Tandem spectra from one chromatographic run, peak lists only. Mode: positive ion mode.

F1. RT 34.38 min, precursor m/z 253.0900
123.1459 ... 5.6
169.0496 ... 10.9
179.0451 ... 7.6
193.0574 ... 18.9
195.0474 ... 55.0
197.1015 ... 6.8
207.2128 ... 8.9
210.9196 ... 83.9
217.2107 ... 17.2
235.1467 ... 100.0

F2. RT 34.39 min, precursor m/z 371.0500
116.9679 ... 15.0
118.9835 ... 2.1
159.0147 ... 3.1
192.8971 ... 2.4
195.0357 ... 100.0
268.9495 ... 8.3
310.9966 ... 9.9
329.0071 ... 11.0
353.0433 ... 4.2
371.0543 ... 6.2

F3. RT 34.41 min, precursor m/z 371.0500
128.9891 ... 14.1
146.9813 ... 12.3
195.0164 ... 21.1
241.2346 ... 14.5
259.1749 ... 53.6
294.9874 ... 12.0
310.9590 ... 10.5
329.0038 ... 100.0
353.0446 ... 27.6
355.0631 ... 43.2

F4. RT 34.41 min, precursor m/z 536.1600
149.0446 ... 51.1
221.0838 ... 12.4
223.0631 ... 10.7
281.0508 ... 91.0
299.0614 ... 100.0
341.0174 ... 11.2
344.9758 ... 15.3
359.0275 ... 16.4
415.0361 ... 64.4
503.1064 ... 10.0

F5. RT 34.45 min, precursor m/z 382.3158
103.0710 ... 100.0
175.0276 ... 48.9
193.1273 ... 1.8
325.0573 ... 1.9
336.2022 ... 4.1
337.2182 ... 23.0
338.1941 ... 2.2
346.3383 ... 2.9
364.3047 ... 20.6
365.2540 ... 8.9

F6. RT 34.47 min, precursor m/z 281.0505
123.1346 ... 6.3
169.2067 ... 7.6
207.1376 ... 9.6
211.1770 ... 7.4
221.1486 ... 6.7
223.0833 ... 6.5
235.1491 ... 11.6
245.2364 ... 20.1
263.2000 ... 100.0
264.1719 ... 9.7

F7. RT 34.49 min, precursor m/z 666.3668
215.1429 ... 3.0
223.0517 ... 4.5
271.2054 ... 6.3
279.1144 ... 9.4
335.1768 ... 9.6
433.1536 ... 6.4
453.1226 ... 8.3
509.1845 ... 42.4
565.2477 ... 13.4
621.3099 ... 100.0

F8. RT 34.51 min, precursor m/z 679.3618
184.0567 ... 57.9
506.9167 ... 56.8
549.4738 ... 53.8
615.5468 ... 62.5
619.4201 ... 51.4
621.5226 ... 83.5
633.5719 ... 58.7
660.6593 ... 59.7
661.5901 ... 100.0
662.5772 ... 93.3

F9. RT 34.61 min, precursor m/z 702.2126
223.0392 ... 17.4
281.0381 ... 13.0
355.0897 ... 29.0
371.0797 ... 70.4
429.0875 ... 68.5
445.0795 ... 100.0
463.0154 ... 15.0
651.0391 ... 12.6
667.1197 ... 77.1
684.4527 ... 12.2

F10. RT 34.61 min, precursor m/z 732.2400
357.1546 ... 31.9
371.0346 ... 61.4
373.0634 ... 40.6
429.0772 ... 52.0
430.0844 ... 37.9
431.0844 ... 99.5
445.1393 ... 43.3
446.0936 ... 43.5
447.1059 ... 100.0
669.1915 ... 65.2

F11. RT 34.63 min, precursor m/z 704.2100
184.0527 ... 17.4
371.1812 ... 26.0
373.1116 ... 19.4
429.1238 ... 21.7
430.8363 ... 46.8
445.1032 ... 35.7
446.1632 ... 33.4
447.1505 ... 80.3
668.4312 ... 25.0
669.3003 ... 100.0

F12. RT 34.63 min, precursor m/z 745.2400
184.0211 ... 100.0
381.3830 ... 37.3
513.4106 ... 50.9
542.4215 ... 40.2
580.1297 ... 43.3
685.4462 ... 37.6
686.3873 ... 37.1
687.4619 ... 53.6
726.9764 ... 90.1
727.7328 ... 88.2

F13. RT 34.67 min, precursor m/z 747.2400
183.9481 ... 100.0
463.3552 ... 13.0
606.5863 ... 10.4
649.6429 ... 27.7
673.4225 ... 8.4
687.5909 ... 10.6
728.6123 ... 9.8
729.6320 ... 42.7
730.4867 ... 12.5
731.1315 ... 7.5

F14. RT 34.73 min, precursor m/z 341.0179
91.0574 ... 2.6
95.0856 ... 1.2
324.9864 ... 86.4
341.0175 ... 100.0

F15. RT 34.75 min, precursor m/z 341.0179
267.2332 ... 9.8
281.1823 ... 14.3
295.2925 ... 7.7
298.9107 ... 7.6
305.2862 ... 23.4
322.3188 ... 16.9
323.2762 ... 92.7
324.3519 ... 24.7
325.0151 ... 100.0
326.1262 ... 27.3

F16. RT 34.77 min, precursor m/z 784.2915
183.9956 ... 59.2
364.3094 ... 18.8
421.3304 ... 39.5
473.2712 ... 39.1
599.5189 ... 100.0
643.5833 ... 49.0
724.5786 ... 25.5
725.5419 ... 16.8
765.5514 ... 16.4
766.6407 ... 36.0

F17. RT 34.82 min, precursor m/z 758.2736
183.9849 ... 100.0
281.0124 ... 79.6
355.0615 ... 13.0
429.1408 ... 50.7
503.0867 ... 78.1
617.6630 ... 16.3
698.5145 ... 23.0
699.5466 ... 13.9
740.3857 ... 15.6
741.2163 ... 11.5

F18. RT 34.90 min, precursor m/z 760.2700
183.9946 ... 100.0
280.9520 ... 16.1
282.0160 ... 8.5
431.0544 ... 11.1
473.2603 ... 7.9
474.3166 ... 6.8
503.1866 ... 6.9
505.1679 ... 27.5
575.5286 ... 46.9
742.6216 ... 12.5

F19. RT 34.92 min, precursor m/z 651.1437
221.0455 ... 30.8
341.3158 ... 100.0
445.2170 ... 37.2
489.1860 ... 39.1
591.4729 ... 32.1
593.2592 ... 43.4
595.3227 ... 30.5
605.5262 ... 55.9
606.5772 ... 29.7
633.5345 ... 32.0

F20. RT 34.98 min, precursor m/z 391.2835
71.0798 ... 13.9
113.0505 ... 35.9
148.9150 ... 100.0
166.9438 ... 23.3
261.0218 ... 28.1
279.0654 ... 98.8
289.2127 ... 1.2
346.2536 ... 1.4
373.1836 ... 4.6
374.2856 ... 1.7

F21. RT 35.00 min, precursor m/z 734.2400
184.0580 ... 64.4
357.0531 ... 54.7
373.1371 ... 77.3
431.0975 ... 89.4
432.1765 ... 57.5
433.0927 ... 91.3
447.1382 ... 100.0
448.1477 ... 55.3
449.2179 ... 84.5
671.3141 ... 79.0

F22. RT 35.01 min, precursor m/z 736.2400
184.0036 ... 100.0
359.1484 ... 32.8
373.1308 ... 28.0
375.1642 ... 38.6
433.1670 ... 68.8
434.0919 ... 26.3
449.0985 ... 52.1
450.1855 ... 27.8
451.1066 ... 25.7
673.1799 ... 81.7

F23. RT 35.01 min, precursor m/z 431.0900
98.9842 ... 42.7
149.0447 ... 35.2
151.0415 ... 12.7
341.0173 ... 12.5
342.0183 ... 12.5
343.0154 ... 65.1
359.0281 ... 17.1
360.0290 ... 14.9
361.0258 ... 100.0
431.0871 ... 7.8

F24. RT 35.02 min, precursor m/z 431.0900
208.9710 ... 1.8
237.0322 ... 2.6
318.9402 ... 7.4
320.9182 ... 11.0
341.0315 ... 15.7
342.0152 ... 17.0
343.0144 ... 100.0
343.8438 ... 2.4
360.9279 ... 3.6
414.9600 ... 1.4

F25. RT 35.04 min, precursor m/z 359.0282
104.9133 ... 10.1
119.0849 ... 10.8
145.9773 ... 10.0
158.9936 ... 10.1
159.9946 ... 9.9
270.9936 ... 17.0
287.0064 ... 64.7
288.0070 ... 30.1
289.0047 ... 100.0
324.9800 ... 11.9

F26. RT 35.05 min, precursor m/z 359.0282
267.2211 ... 31.3
268.9691 ... 52.7
270.9264 ... 84.6
295.1891 ... 27.6
300.9500 ... 24.3
314.1721 ... 100.0
317.2147 ... 14.9
327.1477 ... 15.3
341.0988 ... 83.5
342.0281 ... 24.1

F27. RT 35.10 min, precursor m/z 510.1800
104.1066 ... 1.4
163.0609 ... 1.4
223.0506 ... 1.1
237.0788 ... 100.0
238.0793 ... 35.6
239.0755 ... 79.9
311.0979 ... 1.1
313.0940 ... 3.4
461.1364 ... 1.1

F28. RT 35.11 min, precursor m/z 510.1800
237.0320 ... 13.8
238.0141 ... 5.8
239.0474 ... 13.1
313.0952 ... 2.0
454.1758 ... 1.1
459.9547 ... 4.0
461.1279 ... 100.0
462.0038 ... 1.9
465.4721 ... 2.6
492.5379 ... 1.1

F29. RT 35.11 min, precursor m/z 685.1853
149.0448 ... 48.3
221.0841 ... 45.6
225.0428 ... 44.8
341.0174 ... 59.7
342.0175 ... 54.3
355.0697 ... 56.2
356.0700 ... 55.8
359.0282 ... 80.8
360.0285 ... 100.0
430.0883 ... 41.7

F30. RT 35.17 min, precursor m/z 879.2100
574.5273 ... 22.3
619.4993 ... 100.0
693.5310 ... 22.8
694.5957 ... 39.8
791.5011 ... 100.0
792.5822 ... 70.0
794.4143 ... 17.1
819.6044 ... 28.2
820.5520 ... 14.9
861.6680 ... 36.8

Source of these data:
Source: Mus musculus
Acquired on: LTQ Orbitrap Velos
Study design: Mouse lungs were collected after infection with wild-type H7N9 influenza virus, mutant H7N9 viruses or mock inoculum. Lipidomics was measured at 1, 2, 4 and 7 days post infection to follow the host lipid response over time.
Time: 4 days
Method: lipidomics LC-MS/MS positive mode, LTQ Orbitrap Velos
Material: lung
Study: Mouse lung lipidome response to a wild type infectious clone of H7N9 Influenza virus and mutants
